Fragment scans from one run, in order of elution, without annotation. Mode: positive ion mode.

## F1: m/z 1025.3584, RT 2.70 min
ms2 = [(195.035,78),(371.053,84),(389.065,100),(831.308,6),(981.544,5)]

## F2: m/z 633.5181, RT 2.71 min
ms2 = [(59.062,19),(251.133,3),(282.049,3),(299.137,5),(352.093,5),(355.222,2),(357.070,2),(373.236,14),(427.140,5),(467.283,4),(513.341,6),(597.318,6),(615.426,2),(616.195,6),(616.510,6),(633.511,100)]

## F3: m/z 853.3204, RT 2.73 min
ms2 = [(217.018,28),(659.280,69),(853.310,100)]

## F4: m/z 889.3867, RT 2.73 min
ms2 = [(59.063,6),(195.036,33),(253.089,100),(695.355,27)]

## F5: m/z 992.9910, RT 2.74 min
ms2 = [(581.243,17),(637.303,100),(654.326,17),(654.351,6),(695.307,3),(695.358,56)]

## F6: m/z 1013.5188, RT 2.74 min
ms2 = [(377.324,4),(581.243,16),(637.302,100),(638.316,3),(654.323,11),(654.353,5),(659.292,5),(695.365,4),(736.406,70),(893.268,12),(974.424,3),(974.934,23),(1013.505,14)]

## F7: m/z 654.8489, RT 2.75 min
ms2 = [(337.024,7),(393.086,6),(469.115,4),(525.180,18),(526.182,6),(581.242,60),(582.246,28),(637.304,100),(638.309,67)]

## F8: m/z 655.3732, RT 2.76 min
ms2 = [(337.024,3),(393.086,3),(525.180,5),(526.183,12),(581.242,11),(582.245,42),(637.303,5),(638.306,100)]

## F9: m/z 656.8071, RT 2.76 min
ms2 = [(337.023,3),(525.180,5),(526.184,6),(527.182,9),(581.241,19),(582.244,13),(583.245,42),(584.251,7),(637.302,54),(638.306,7),(639.310,100),(640.314,23),(654.334,7),(656.809,10)]

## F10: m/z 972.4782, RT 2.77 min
ms2 = [(581.242,16),(637.303,100),(654.330,22),(972.480,16)]

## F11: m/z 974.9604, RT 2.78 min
ms2 = [(581.238,14),(637.302,100),(638.313,10),(639.316,6),(654.333,15),(659.284,75),(966.448,4),(974.969,42)]

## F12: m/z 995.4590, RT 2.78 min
ms2 = [(581.265,5),(638.294,8),(638.323,5),(638.352,3),(639.329,3),(640.368,3),(659.286,100),(695.336,22),(695.361,29),(696.357,11),(891.398,4),(935.268,4),(995.456,6)]

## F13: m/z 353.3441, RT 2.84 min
ms2 = [(59.062,3),(123.113,4),(137.130,4),(146.869,5),(148.888,25),(195.036,6),(232.983,100),(233.997,4),(250.993,27),(293.005,62),(293.227,3),(311.019,12),(353.339,39)]

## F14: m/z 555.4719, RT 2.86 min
ms2 = [(59.062,26),(100.116,2),(207.035,2),(223.063,6),(224.059,2),(266.019,1),(267.000,5),(267.999,5),(281.052,2),(281.073,1),(282.047,2),(282.059,2),(298.094,4),(355.066,6),(356.069,16),(361.254,3),(361.302,1),(371.100,6),(371.120,2),(372.099,17),(391.204,2),(493.329,2),(495.215,2),(497.284,4),(520.429,2),(538.153,6),(546.836,3),(555.472,100)]

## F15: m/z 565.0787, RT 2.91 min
ms2 = [(116.968,3),(195.036,25),(268.952,4),(310.999,5),(329.007,14),(371.054,100),(565.083,9)]

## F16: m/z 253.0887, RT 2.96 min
ms2 = [(59.063,33),(88.937,3),(116.968,68),(134.979,6),(152.990,3),(195.037,100),(253.089,12)]

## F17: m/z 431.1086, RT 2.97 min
ms2 = [(116.970,16),(134.979,4),(195.035,57),(195.060,4),(237.082,100),(431.103,4)]

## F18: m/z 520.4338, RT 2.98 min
ms2 = [(81.068,13),(95.086,5),(104.106,10),(124.997,8),(133.084,8),(184.071,45),(187.148,7),(195.034,8),(223.169,10),(239.163,8),(240.156,6),(263.189,7),(279.229,16),(325.279,10),(458.201,12),(460.282,15),(461.270,6),(467.401,20),(485.388,9),(502.324,12),(502.339,9),(503.211,12),(503.248,12),(503.314,26),(503.388,17),(503.412,100),(503.444,6),(520.430,87)]

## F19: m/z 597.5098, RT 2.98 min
ms2 = [(59.062,7),(245.230,12),(263.233,9),(280.242,8),(281.238,20),(281.254,34),(299.255,16),(317.267,30),(377.391,4),(406.365,6),(417.373,4),(455.138,40),(477.313,11),(537.194,4),(537.374,4),(543.495,8),(544.350,6),(544.440,4),(544.465,8),(544.486,14),(544.503,4),(561.492,12),(562.484,100),(579.485,37),(579.507,17),(580.463,5),(580.498,25),(597.507,22)]

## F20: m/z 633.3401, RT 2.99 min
ms2 = [(59.062,20),(116.968,1),(195.028,1),(299.123,1),(299.143,1),(303.289,1),(513.155,2),(571.180,2),(573.154,4),(573.171,1),(573.312,2),(616.174,7),(633.342,100)]

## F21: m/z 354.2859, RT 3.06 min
ms2 = [(59.051,9),(87.046,5),(97.103,3),(100.116,7),(103.075,47),(123.119,3),(148.889,8),(175.134,30),(232.983,16),(233.984,19),(252.006,2),(285.899,9),(291.260,14),(294.002,30),(337.302,13),(354.281,100)]

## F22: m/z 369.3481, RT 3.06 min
ms2 = [(71.084,11),(82.089,1),(95.080,10),(100.114,5),(149.137,7),(150.026,4),(161.136,12),(195.038,4),(219.209,7),(233.218,5),(273.256,5),(309.210,3),(351.353,3),(369.348,100)]

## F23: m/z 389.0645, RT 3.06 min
ms2 = [(116.968,33),(134.978,4),(195.035,100),(371.058,21),(389.063,9)]

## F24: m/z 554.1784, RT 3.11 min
ms2 = [(73.048,3),(207.030,8),(223.064,28),(266.998,20),(281.049,20),(285.012,3),(297.082,5),(341.013,4),(355.069,71),(371.100,100),(519.145,4),(537.150,5)]

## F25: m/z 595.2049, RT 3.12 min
ms2 = [(59.062,21),(279.237,9),(297.232,6),(392.363,3),(400.318,3),(401.188,11),(405.363,4),(406.372,4),(414.936,3),(515.391,4),(524.466,3),(542.460,18),(559.466,16),(560.428,3),(560.471,100),(577.470,18),(577.487,3),(578.489,54),(578.530,10),(579.428,3)]

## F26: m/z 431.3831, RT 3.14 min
ms2 = [(116.967,18),(134.971,4),(195.036,64),(228.196,5),(237.082,100),(311.083,3)]

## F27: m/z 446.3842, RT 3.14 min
ms2 = [(59.062,35),(179.137,3),(281.243,24),(281.258,12),(327.219,13),(386.030,5),(429.357,7),(429.397,10),(446.379,100)]

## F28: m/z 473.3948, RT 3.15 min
ms2 = [(59.059,4),(88.077,64),(116.968,33),(195.033,95),(237.081,22),(250.982,7),(279.090,59),(351.017,16),(390.994,17),(404.022,4),(408.996,4),(413.056,8),(420.402,9),(455.397,7),(456.358,7),(471.811,7),(473.400,100)]

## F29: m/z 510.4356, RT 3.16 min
ms2 = [(89.061,13),(104.109,12),(125.002,6),(133.083,16),(177.114,10),(184.072,35),(195.031,4),(209.123,8),(281.289,3),(283.173,8),(293.284,5),(390.976,18),(433.271,4),(433.353,7),(459.323,5),(459.357,9),(475.334,5),(492.322,3),(492.346,8),(492.378,8),(493.290,3),(493.410,100)]

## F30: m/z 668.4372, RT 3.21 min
ms2 = [(59.062,11),(195.040,9),(196.044,9),(309.215,4),(327.223,3),(367.265,2),(369.292,4),(371.277,5),(390.068,2),(431.385,4),(454.164,3),(454.182,3),(472.198,4),(474.198,3),(474.360,5),(474.381,4),(546.183,14),(562.138,10),(564.208,6),(606.340,4),(608.038,3),(608.174,3),(608.487,3),(624.247,3),(633.495,13),(651.373,6),(666.378,3),(668.437,100)]

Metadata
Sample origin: Homo sapiens
Study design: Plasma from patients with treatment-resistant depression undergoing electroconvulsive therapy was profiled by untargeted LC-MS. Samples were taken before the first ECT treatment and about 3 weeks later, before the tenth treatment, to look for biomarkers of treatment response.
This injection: clinical group: treatment-resistant depression; material: blood plasma; method: QTOF positive mode; treatment: electroconvulsive therapy; time: baseline before first ECT
Data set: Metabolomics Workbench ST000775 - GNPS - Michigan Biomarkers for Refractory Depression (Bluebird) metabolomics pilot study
